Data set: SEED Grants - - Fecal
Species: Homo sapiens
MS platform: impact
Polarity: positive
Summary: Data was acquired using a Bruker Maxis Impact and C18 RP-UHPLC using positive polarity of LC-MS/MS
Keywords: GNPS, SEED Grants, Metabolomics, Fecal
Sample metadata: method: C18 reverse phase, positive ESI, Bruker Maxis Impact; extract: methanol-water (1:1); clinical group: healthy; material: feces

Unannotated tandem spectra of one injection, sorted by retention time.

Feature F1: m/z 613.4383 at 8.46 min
613.4385  999; 611.4144  206; 611.9160  111; 317.1797  48; 610.4200  20; 545.3482  14; 611.3182  13; 610.3625  9; 318.1753  9; 609.9136  8; 611.2471  7

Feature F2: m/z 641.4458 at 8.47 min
641.4454  999; 305.1619  46; 639.4301  43; 638.4169  23; 638.9321  22; 638.4621  20; 233.1804  18; 211.0970  18; 117.0935  13; 89.0607  11

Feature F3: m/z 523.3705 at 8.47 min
523.3679  999; 521.3527  380; 211.0963  188; 309.2837  183; 313.2838  152; 209.0820  92; 184.8928  77; 203.1830  53

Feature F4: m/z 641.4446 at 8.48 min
641.4454  999; 639.4397  44; 305.1638  26; 638.4243  22; 638.9288  14; 117.0914  10; 211.1008  10; 637.9194  9; 233.1782  9; 389.2647  9; 313.2050  7; 311.2945  7; 95.0870  7; 89.0611  6

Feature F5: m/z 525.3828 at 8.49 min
525.3828  999; 522.6053  273; 523.3655  256; 523.6113  111; 211.0973  58; 313.2823  28; 522.3606  25; 252.8838  18; 267.1270  16; 270.3204  16; 522.5135  12; 523.4581  10

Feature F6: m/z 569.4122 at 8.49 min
569.4106  999; 226.9562  78; 567.3957  72; 158.9670  32; 566.4109  27; 567.8710  20; 90.9822  18

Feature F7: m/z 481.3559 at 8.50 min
481.3571  999; 478.3697  59; 479.3328  58; 479.3961  53; 97.0988  35

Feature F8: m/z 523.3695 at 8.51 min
523.3674  999; 521.3523  766; 211.0974  92; 209.0832  76; 313.2781  74; 184.8923  57; 520.2750  49; 520.3892  44; 309.2813  38; 314.2820  27; 483.3638  25

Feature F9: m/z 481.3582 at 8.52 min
481.3550  999; 125.0982  240; 479.3552  151; 171.1040  126; 479.3120  99; 95.0873  95; 478.3612  89

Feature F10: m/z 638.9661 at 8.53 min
637.4471  999; 637.4163  865; 389.2561  685; 305.1625  412; 186.1275  400; 117.0942  365; 505.3469  340; 331.2172  338; 303.1473  331; 636.4218  331; 447.3002  325; 563.3847  316; 636.5020  316; 175.1360  305

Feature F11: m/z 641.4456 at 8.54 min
641.4452  999; 638.4285  19; 305.1622  16; 639.4385  13; 117.0921  11; 447.3008  10; 389.2540  9; 505.3392  8; 303.1463  8; 621.4227  6; 563.3766  6; 157.1102  5

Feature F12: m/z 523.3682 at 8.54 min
523.3688  999; 521.3531  220; 211.0972  41; 184.8931  27; 520.3747  19; 252.8801  17; 419.2391  15

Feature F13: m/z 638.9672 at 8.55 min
637.4442  999; 303.1458  422; 117.0939  407; 447.2989  333; 635.4366  327; 505.3375  325; 635.4947  322; 305.1638  304; 636.4342  291; 175.1364  270; 563.3733  206; 233.1728  196; 313.2009  167; 389.2591  164

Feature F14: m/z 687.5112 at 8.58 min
687.5121  999; 685.4955  287; 684.5270  222; 349.1841  148; 684.4542  84; 195.1016  32; 685.9788  32; 297.2777  31; 684.9520  31; 683.9391  30; 97.1046  29; 184.0851  29

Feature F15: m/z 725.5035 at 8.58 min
725.5107  999; 723.5005  267; 722.5024  139; 184.0771  105; 177.1152  85; 723.3906  80; 365.3503  66; 722.3937  66; 409.2953  66; 438.2937  62; 505.3447  60; 320.8697  57; 679.4716  56; 723.9867  54

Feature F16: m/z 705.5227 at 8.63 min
705.5228  999; 703.5035  90; 226.9552  83; 702.5035  49; 184.0758  47; 542.4527  24; 365.1387  19; 362.9249  12; 81.0357  10; 540.4686  10; 651.3442  10; 158.9687  10

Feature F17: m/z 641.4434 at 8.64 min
641.4420  999; 639.4525  156; 305.1624  145; 638.4092  125; 638.9285  59; 637.9252  42; 283.2672  38; 317.1859  35; 306.1687  34; 115.0772  31; 639.9277  30

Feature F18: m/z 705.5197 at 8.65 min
705.5217  999; 703.5111  144; 226.9549  139; 702.5308  115; 542.4454  97; 702.4411  54; 184.0763  52; 158.9688  42; 670.4739  41; 703.9555  41; 365.1466  40; 349.1898  39; 117.0928  35; 702.3990  28

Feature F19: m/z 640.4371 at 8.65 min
640.4374  999; 637.4283  122; 637.5081  113; 305.1600  109; 638.4249  73; 637.9197  66; 638.5090  47; 115.0789  38; 638.9147  33; 133.0882  31; 89.0619  29; 505.3397  26

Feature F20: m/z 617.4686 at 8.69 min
617.4683  999; 540.0128  330; 558.0228  139; 477.9959  118; 615.4494  76; 393.9766  72; 476.0010  64; 455.9929  63; 415.9773  43; 351.9684  35; 331.9603  34; 317.1769  30; 413.9806  27; 457.9845  21

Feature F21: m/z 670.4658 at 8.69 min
670.4661  999; 667.5145  42; 668.5232  20; 668.4665  19; 667.3981  17; 667.9571  14; 175.1373  11; 622.0314  11; 447.2992  9; 233.1794  9; 505.3437  8; 117.0939  8; 226.9536  7; 637.4171  6

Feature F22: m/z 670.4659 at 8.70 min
670.4662  999; 667.5193  27; 667.4547  20; 668.5187  18; 117.0922  17; 667.4008  14; 668.4677  14; 175.1356  11; 389.2590  9; 667.9033  9; 447.2989  7; 668.3986  7; 233.1783  6; 157.1067  5

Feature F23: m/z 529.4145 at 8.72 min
529.4153  999; 527.4006  28; 527.3416  13; 526.4288  7; 90.9800  6

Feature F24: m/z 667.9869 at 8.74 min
665.4989  999; 665.4423  609; 447.3019  601; 175.1349  551; 389.2582  372; 117.0925  318; 226.9519  309; 666.4422  306; 233.1791  283; 622.0322  262; 505.3469  260; 157.1062  248; 664.4608  235; 158.9674  215

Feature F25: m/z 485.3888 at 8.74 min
485.3880  999; 483.3610  19; 482.5673  15

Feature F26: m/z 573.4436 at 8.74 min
573.4395  999; 571.4259  340; 570.4393  128; 257.0314  52; 217.1120  42

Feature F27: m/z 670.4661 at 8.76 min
670.4667  999; 667.5178  13; 407.2124  13; 117.0920  13; 667.4396  12; 447.3002  9; 668.4690  8; 621.4278  8; 668.5217  8; 563.3833  8; 505.3454  8; 157.1074  6; 389.2553  6; 158.9675  6

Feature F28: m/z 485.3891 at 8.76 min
485.3894  999; 483.3504  56; 482.5578  21; 184.8908  18

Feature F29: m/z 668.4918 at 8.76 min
665.5026  999; 665.4333  789; 447.3008  787; 117.0914  650; 505.3457  643; 175.1374  623; 666.5030  590; 666.4426  568; 621.4215  470; 226.9521  468; 389.2568  461; 563.3811  461; 666.7584  405; 622.0365  356

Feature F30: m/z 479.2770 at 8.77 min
479.2729  999; 476.3792  339; 437.3538  220; 477.3412  200; 476.3422  177; 477.3811  160
